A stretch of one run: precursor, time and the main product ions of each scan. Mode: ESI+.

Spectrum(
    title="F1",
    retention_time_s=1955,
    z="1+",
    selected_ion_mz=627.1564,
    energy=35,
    moz=[303.0824,464.9066],
    h=[1.00,0.16]
)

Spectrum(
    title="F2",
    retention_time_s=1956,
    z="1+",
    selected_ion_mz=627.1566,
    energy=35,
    moz=[303.0313,447.1147,464.9098],
    h=[1.00,0.01,0.16]
)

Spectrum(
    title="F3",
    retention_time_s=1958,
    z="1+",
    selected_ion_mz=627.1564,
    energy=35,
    moz=[303.0615,464.9129],
    h=[1.00,0.15]
)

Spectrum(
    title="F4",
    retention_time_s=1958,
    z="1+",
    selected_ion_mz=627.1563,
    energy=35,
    moz=[303.0771,464.8685],
    h=[1.00,0.16]
)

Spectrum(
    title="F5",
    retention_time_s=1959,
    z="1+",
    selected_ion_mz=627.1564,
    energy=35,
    moz=[303.1111,464.8908],
    h=[1.00,0.14]
)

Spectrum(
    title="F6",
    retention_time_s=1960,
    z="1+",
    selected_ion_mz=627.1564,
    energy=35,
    moz=[303.1097,464.9401],
    h=[1.00,0.15]
)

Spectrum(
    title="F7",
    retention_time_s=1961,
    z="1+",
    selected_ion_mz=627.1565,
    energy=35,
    moz=[303.1172,464.9194],
    h=[1.00,0.15]
)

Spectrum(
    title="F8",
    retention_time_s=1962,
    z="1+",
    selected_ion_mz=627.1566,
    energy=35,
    moz=[303.0941,464.9208],
    h=[1.00,0.15]
)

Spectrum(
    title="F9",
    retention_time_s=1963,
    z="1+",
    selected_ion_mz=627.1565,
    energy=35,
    moz=[303.0472,464.4275,465.0555],
    h=[1.00,0.02,0.15]
)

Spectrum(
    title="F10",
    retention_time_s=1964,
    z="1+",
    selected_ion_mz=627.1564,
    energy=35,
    moz=[303.1047,464.8961],
    h=[1.00,0.17]
)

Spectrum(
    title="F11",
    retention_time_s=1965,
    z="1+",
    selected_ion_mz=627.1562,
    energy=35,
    moz=[303.0735,464.8944],
    h=[1.00,0.16]
)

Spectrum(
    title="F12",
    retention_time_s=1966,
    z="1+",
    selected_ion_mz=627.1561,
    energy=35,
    moz=[303.1328,465.0211],
    h=[1.00,0.16]
)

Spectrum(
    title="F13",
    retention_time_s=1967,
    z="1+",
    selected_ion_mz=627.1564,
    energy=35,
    moz=[303.1024,464.9025],
    h=[1.00,0.15]
)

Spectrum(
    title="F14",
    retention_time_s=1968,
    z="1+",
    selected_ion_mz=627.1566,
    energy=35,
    moz=[303.0214,464.9102],
    h=[1.00,0.16]
)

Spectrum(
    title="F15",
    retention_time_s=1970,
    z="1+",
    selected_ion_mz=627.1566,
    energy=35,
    moz=[303.0634,464.9203,496.2717],
    h=[1.00,0.17,0.01]
)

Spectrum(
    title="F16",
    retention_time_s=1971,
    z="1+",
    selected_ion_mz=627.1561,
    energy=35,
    moz=[303.1117,447.1380,464.9172,496.2478],
    h=[1.00,0.01,0.17,0.01]
)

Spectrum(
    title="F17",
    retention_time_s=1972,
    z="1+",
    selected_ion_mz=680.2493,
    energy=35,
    moz=[193.0871,322.0973,323.1760,341.0740,353.0636,354.2034,358.9833,371.0134,393.0559,410.9771,464.1041,470.1560,482.0294,483.1047,500.0407,501.1061,517.1135,519.1852,532.8281,550.9572,662.0018,663.0930],
    h=[0.03,0.31,0.03,0.06,0.37,0.02,0.03,0.28,0.08,0.04,0.01,0.05,0.37,0.02,1.00,0.04,0.03,0.04,0.02,0.26,0.46,0.05]
)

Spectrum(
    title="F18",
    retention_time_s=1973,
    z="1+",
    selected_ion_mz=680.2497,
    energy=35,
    moz=[193.1431,322.0667,323.1606,341.1943,353.1298,354.1792,358.9326,370.9833,372.0190,393.1904,411.1556,470.1026,481.9919,483.1400,499.9726,501.1014,517.1615,519.2502,550.8927,660.9967,662.0588,663.0878],
    h=[0.05,0.31,0.04,0.07,0.41,0.06,0.04,0.31,0.03,0.11,0.05,0.06,0.43,0.10,1.00,0.16,0.05,0.04,0.27,0.02,0.43,0.07]
)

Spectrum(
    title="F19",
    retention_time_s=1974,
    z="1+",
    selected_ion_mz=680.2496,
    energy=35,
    moz=[192.9591,322.0959,341.1810,353.1544,354.2704,358.9916,370.9884,371.9912,393.0875,411.0010,470.0602,482.0559,483.1266,500.0370,501.2214,517.1992,519.2164,550.9291,552.0189,661.4037,662.0806,663.1190],
    h=[0.03,0.26,0.05,0.38,0.03,0.06,0.32,0.03,0.08,0.04,0.06,0.40,0.07,1.00,0.10,0.05,0.03,0.23,0.03,0.05,0.42,0.05]
)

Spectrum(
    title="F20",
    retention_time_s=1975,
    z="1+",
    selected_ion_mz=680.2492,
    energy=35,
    moz=[193.0804,322.1043,323.1474,341.0832,353.0911,354.0341,359.1178,370.9758,393.0690,411.1366,470.0830,482.0691,483.1459,500.0565,501.1208,517.1605,519.2678,550.3960,551.0024,552.0474,662.0051,663.1262],
    h=[0.04,0.26,0.04,0.06,0.36,0.04,0.05,0.28,0.09,0.05,0.04,0.38,0.04,1.00,0.10,0.04,0.03,0.02,0.22,0.03,0.43,0.05]
)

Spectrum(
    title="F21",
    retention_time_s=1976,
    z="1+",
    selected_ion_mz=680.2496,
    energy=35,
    moz=[322.1078,323.0925,341.1575,353.1412,354.0814,370.9587,393.1491,411.0641,470.0446,482.0487,483.1431,500.0383,501.1220,516.2185,517.1245,519.3688,533.0797,550.9152,551.9808,661.4155,662.0562,663.0684],
    h=[0.30,0.03,0.04,0.39,0.05,0.32,0.10,0.03,0.04,0.38,0.07,1.00,0.13,0.04,0.06,0.07,0.02,0.24,0.03,0.07,0.40,0.11]
)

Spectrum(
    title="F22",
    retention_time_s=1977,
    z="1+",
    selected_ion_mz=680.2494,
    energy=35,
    moz=[193.0264,322.0525,323.1454,341.1844,353.1117,354.2642,358.9399,371.0396,372.1123,393.0833,411.0419,470.0855,482.1292,483.1993,499.9918,501.0902,516.0844,517.1271,519.3324,550.9453,661.9401,663.0043],
    h=[0.03,0.31,0.04,0.07,0.39,0.04,0.03,0.36,0.03,0.11,0.05,0.05,0.40,0.05,1.00,0.13,0.09,0.07,0.09,0.28,0.52,0.06]
)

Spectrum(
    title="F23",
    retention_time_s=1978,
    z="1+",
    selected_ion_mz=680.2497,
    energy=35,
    moz=[193.0011,322.0789,323.1373,341.0559,353.0884,354.1049,359.0014,370.9915,393.1792,411.0905,470.1731,482.1265,483.1110,500.0134,501.0781,515.1250,516.1324,517.1481,519.2321,550.9980,661.9968,663.1656],
    h=[0.03,0.36,0.05,0.06,0.40,0.04,0.03,0.33,0.11,0.04,0.06,0.42,0.05,1.00,0.12,0.08,0.18,0.08,0.10,0.28,0.50,0.09]
)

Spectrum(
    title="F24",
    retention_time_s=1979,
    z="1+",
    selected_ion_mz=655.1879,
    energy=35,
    moz=[331.0650,492.8896],
    h=[0.89,1.00]
)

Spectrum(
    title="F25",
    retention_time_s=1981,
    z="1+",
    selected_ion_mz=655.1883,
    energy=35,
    moz=[331.1595,492.8474,608.9872],
    h=[0.97,1.00,0.01]
)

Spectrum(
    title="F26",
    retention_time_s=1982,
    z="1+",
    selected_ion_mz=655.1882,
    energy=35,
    moz=[331.0610,492.8935],
    h=[0.93,1.00]
)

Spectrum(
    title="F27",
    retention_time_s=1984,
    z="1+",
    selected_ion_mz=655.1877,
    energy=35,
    moz=[331.1094,492.9172,609.0148],
    h=[1.00,0.92,0.02]
)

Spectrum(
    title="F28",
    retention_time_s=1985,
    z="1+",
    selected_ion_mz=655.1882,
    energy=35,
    moz=[331.1299,492.9349,608.4395,609.0725,635.0815],
    h=[0.90,1.00,0.01,0.02,0.01]
)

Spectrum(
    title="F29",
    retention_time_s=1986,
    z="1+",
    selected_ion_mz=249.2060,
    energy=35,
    moz=[101.0328,114.9602,117.1199,132.9393,159.1126,172.9488,174.0329,174.9819,191.0510,231.0226],
    h=[0.06,0.35,0.11,0.02,0.01,1.00,0.03,0.08,0.01,0.05]
)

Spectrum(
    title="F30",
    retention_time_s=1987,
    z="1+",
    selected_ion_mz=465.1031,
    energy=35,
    moz=[303.0379],
    h=[1.00]
)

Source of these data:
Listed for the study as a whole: Lotus japonicus, blank sample
Instrument: LTQ-FT (Thermo Fisher Scientific)
Sample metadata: organism: Lotus japonicus; tissue: flower; ecotype: MG-20
Project: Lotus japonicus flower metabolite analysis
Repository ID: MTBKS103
